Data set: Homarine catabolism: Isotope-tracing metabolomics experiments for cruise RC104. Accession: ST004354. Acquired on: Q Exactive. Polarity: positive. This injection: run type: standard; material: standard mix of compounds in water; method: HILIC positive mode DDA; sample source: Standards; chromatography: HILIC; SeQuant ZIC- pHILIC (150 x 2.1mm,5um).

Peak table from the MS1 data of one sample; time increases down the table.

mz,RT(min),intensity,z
155.1178,2.39,9.8e3,-
213.1466,2.39,9.1e3,-
188.1281,2.39,9.0e3,-
73.0113,2.39,8.4e3,-
183.1016,2.39,7.7e3,-
280.1388,2.41,3.6e4,-
188.0917,2.41,3.6e4,-
102.0553,2.41,3.2e4,-
424.2175,2.41,3.2e4,-
156.1019,2.41,2.9e4,-
146.0811,2.41,2.9e4,-
192.9906,2.41,2.9e4,-
308.1701,2.41,2.5e4,-
466.2282,2.41,2.1e4,-
230.1022,2.41,2.0e4,-
276.0065,2.41,1.8e4,-
438.1968,2.41,1.8e4,-
154.0862,2.41,1.6e4,-
216.1230,2.41,1.3e4,-
181.0260,2.41,1.2e4,-
124.0758,2.41,1.2e4,-
165.1386,2.41,1.2e4,-
210.0587,2.41,1.0e4,-
110.0603,2.41,1.0e4,-
170.1175,2.41,9.4e3,-
101.0794,2.41,9.3e3,-
438.2332,2.43,2.7e4,-
247.1288,2.43,1.9e4,-
143.0396,2.43,1.8e4,-
157.1699,2.43,1.5e4,-
207.0995,2.43,1.4e4,-
250.0539,2.43,1.3e4,-
231.0215,2.43,1.3e4,-
184.1808,2.43,8.8e3,-
151.0866,2.43,8.6e3,-
165.0677,2.45,3.0e4,-
271.9851,2.45,2.6e4,-
186.9440,2.45,2.0e4,-
252.0716,2.45,1.9e4,-
330.2637,2.45,9.4e3,-
